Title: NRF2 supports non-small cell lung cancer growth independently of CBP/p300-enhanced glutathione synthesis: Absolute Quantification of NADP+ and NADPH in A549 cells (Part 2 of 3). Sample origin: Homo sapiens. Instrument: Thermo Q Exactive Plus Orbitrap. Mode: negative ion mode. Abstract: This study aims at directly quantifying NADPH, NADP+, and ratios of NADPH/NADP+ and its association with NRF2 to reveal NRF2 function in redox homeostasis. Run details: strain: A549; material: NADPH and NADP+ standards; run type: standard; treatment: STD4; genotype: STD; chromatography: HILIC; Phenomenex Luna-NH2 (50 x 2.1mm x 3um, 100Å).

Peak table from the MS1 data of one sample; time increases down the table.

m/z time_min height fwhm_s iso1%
217.027 3.11 3.1e4 3 -
85.030 3.12 4.0e5 1 -
187.061 3.12 8.3e4 10 -
231.087 3.12 3.2e4 13 -
189.077 3.12 6.4e4 10 -
227.093 3.12 6.0e4 5 -
229.108 3.12 3.2e4 10 -
203.056 3.13 4.2e4 8 -
96.960 3.13 5.3e5 2 -
215.093 3.13 3.4e4 15 -
117.020 3.14 1.3e6 4 -
177.040 3.14 1.4e5 10 -
132.039 3.14 4.1e4 8 -
71.014 3.14 6.7e5 3 -
147.030 3.14 6.2e5 8 7
161.046 3.14 2.7e5 8 9
217.108 3.14 3.1e4 11 -
65.015 3.15 2.3e5 21 -
173.046 3.15 1.2e5 11 -
172.950 3.15 8.7e4 7 -
172.081 3.15 6.4e4 18 -
141.006 3.15 4.6e4 7 -
217.035 3.15 2.9e4 10 -
223.029 3.15 2.7e4 5 -
145.051 3.16 3.8e5 9 8
191.056 3.16 7.7e4 9 -
101.061 3.16 4.8e4 8 -
213.077 3.16 3.5e4 10 -
131.035 3.16 7.1e5 8 -
159.066 3.16 2.2e5 7 -
163.025 3.16 9.7e4 6 -
113.061 3.16 5.5e4 11 -
199.061 3.16 4.7e4 10 -
225.077 3.16 3.0e4 14 -
75.009 3.16 2.8e4 46 -
96.960 3.17 1.4e6 2 -
85.030 3.17 8.8e5 3 -
115.077 3.17 1.4e5 3 -
99.009 3.17 7.3e4 6 -
185.046 3.17 7.0e4 9 -
201.041 3.17 4.3e4 8 -
227.056 3.17 3.1e4 12 -
215.056 3.17 2.9e4 8 -
94.981 3.18 1.1e6 4 -
73.030 3.18 7.1e5 8 -
175.061 3.18 2.9e5 12 -
211.061 3.18 3.8e4 8 -
197.082 3.18 2.8e4 14 -
125.097 3.18 2.6e4 7 -
71.014 3.18 9.0e5 2 -
167.002 3.18 1.8e5 8 -
173.082 3.18 1.0e5 8 -
87.045 3.18 9.7e4 10 -
172.952 3.18 8.4e4 1 -
171.030 3.18 7.7e4 10 -
61.021 3.18 7.6e4 4 -
189.041 3.18 3.6e4 7 -
241.072 3.18 3.3e4 9 -
347.003 3.18 3.1e4 9 -
229.072 3.18 2.9e4 12 -
440.937 3.18 2.8e4 8 -
239.092 3.18 2.6e4 15 -
85.030 3.19 8.6e5 1 -
89.025 3.19 2.1e5 176 -
187.098 3.19 1.8e5 8 15
197.046 3.19 4.0e4 11 -
111.045 3.19 3.7e4 9 -
127.077 3.19 3.0e4 18 -
127.040 3.19 2.9e4 11 -
376.997 3.19 2.6e4 4 -
103.004 3.19 7.3e4 8 -
159.030 3.19 6.2e4 9 -
113.025 3.19 3.4e4 17 -
131.024 3.19 2.8e4 9 -
153.056 3.19 2.7e4 6 -
185.082 3.20 4.1e4 12 -
109.030 3.20 2.9e4 15 -
156.944 3.21 1.3e6 22 -
175.043 3.21 1.0e6 5 -
85.030 3.21 9.5e5 3 -
76.970 3.21 3.3e5 6 -
169.051 3.21 6.7e4 9 -
201.113 3.21 6.2e4 7 -
183.030 3.21 3.6e4 11 -
213.041 3.21 3.0e4 11 -
263.056 3.21 2.6e4 5 -
94.981 3.21 1.1e6 4 -
99.045 3.21 9.0e4 9 -
215.129 3.21 5.2e4 8 -
139.040 3.22 3.4e4 8 -
187.025 3.22 3.3e4 9 -
141.030 3.22 3.1e4 5 -
71.014 3.22 9.5e5 5 -
73.030 3.22 5.5e5 2 -
143.035 3.22 1.7e5 12 -
145.014 3.22 1.2e5 11 -
194.928 3.22 8.0e4 8 -
118.942 3.22 6.1e4 8 -
79.958 3.22 6.0e4 10 -
86.033 3.22 5.1e4 10 -
101.025 3.22 5.1e4 11 -
152.918 3.22 4.6e4 9 -
176.065 3.22 2.9e4 13 -
200.946 3.23 6.4e4 8 -
183.066 3.23 3.7e4 9 -
172.968 3.23 3.6e4 4 -
358.934 3.23 3.4e4 9 -
95.953 3.23 2.6e4 9 -
157.051 3.23 1.5e5 13 -
235.061 3.23 3.0e4 18 -
73.030 3.24 5.2e5 8 -
309.171 3.24 9.3e4 9 22
172.966 3.24 7.7e4 10 -
254.950 3.24 6.9e4 10 -
229.145 3.24 3.2e4 6 -
167.035 3.24 2.9e4 15 -
98.956 3.25 9.8e4 9 -
172.950 3.25 8.1e4 6 -
221.009 3.25 5.4e4 14 -
173.962 3.25 4.1e4 54 -
255.088 3.25 3.7e4 7 -
199.098 3.25 3.0e4 17 -
249.040 3.25 2.6e4 19 -
94.981 3.26 1.1e6 3 -
155.035 3.26 5.3e4 3 -
72.017 3.26 4.3e4 10 -
141.012 3.26 3.3e5 13 -
154.942 3.26 1.3e5 17 -
207.030 3.26 1.2e5 15 14
178.963 3.26 8.6e4 8 -
141.029 3.26 4.3e4 19 -
282.948 3.26 3.4e4 7 -
169.014 3.26 2.8e4 11 -
368.977 3.27 3.2e4 13 -
359.171 3.27 2.8e4 3 -
223.061 3.27 3.4e4 18 -
138.020 3.27 2.7e4 13 -
85.030 3.28 7.2e5 3 -
76.970 3.28 3.5e5 4 -
193.014 3.29 7.3e4 19 -
141.013 3.30 2.9e5 5 -
156.944 3.31 1.2e6 2 -
165.020 3.31 5.5e5 3 -
171.067 3.32 1.5e5 13 -
469.029 3.33 4.5e4 40 -
80.975 3.33 3.0e4 7 -
156.057 3.33 8.1e5 6 -
193.050 3.33 5.2e4 17 -
156.944 3.34 1.4e6 8 -
175.043 3.34 1.1e6 8 -
172.966 3.34 9.0e4 8 -
357.062 3.34 3.9e4 4 -
149.061 3.34 3.9e4 18 -
235.025 3.34 3.9e4 17 -
509.022 3.34 3.0e4 43 -
115.004 3.34 4.5e5 3 -
172.096 3.34 5.5e4 9 -
94.981 3.35 1.1e6 4 -
76.970 3.35 3.3e5 3 -
99.007 3.35 2.3e5 1 -
117.020 3.35 1.8e5 16 -
410.988 3.35 6.7e4 80 -
664.117 3.35 3.6e4 2 -
237.040 3.35 3.4e4 17 -
142.975 3.36 2.9e4 13 -
207.066 3.36 2.8e4 7 -
330.999 3.36 2.7e4 15 -
221.046 3.37 4.6e4 20 -
163.040 3.38 3.2e4 19 -
76.970 3.38 3.5e5 2 -
99.007 3.38 2.5e5 3 -
94.981 3.39 1.1e6 3 -
562.960 3.39 2.6e4 10 -
141.012 3.39 3.6e5 7 -
216.982 3.40 4.1e4 8 -
232.937 3.40 3.0e4 44 -
132.982 3.41 5.1e5 80 -
200.987 3.41 2.5e5 18 9
172.081 3.41 5.1e4 5 -
173.962 3.41 3.1e4 2 -
143.021 3.42 3.3e5 5 -
73.030 3.43 4.7e5 4 -
299.013 3.43 2.6e4 6 -
351.041 3.44 6.7e4 3 -
223.025 3.44 5.3e4 12 -
141.012 3.44 3.1e5 10 -
234.872 3.44 9.0e4 7 -
237.871 3.44 9.0e4 7 -
172.950 3.44 8.7e4 30 -
172.965 3.44 7.7e4 3 -
239.872 3.44 6.4e4 6 -
172.096 3.44 4.3e4 4 -
180.038 3.44 2.8e4 16 -
61.989 3.45 1.5e6 2 -
240.871 3.45 1.4e5 8 -
546.019 3.45 3.2e4 5 -
160.893 3.45 2.8e4 8 -
232.967 3.45 2.7e4 13 -
221.082 3.45 2.7e4 3 -
76.970 3.47 3.4e5 5 -
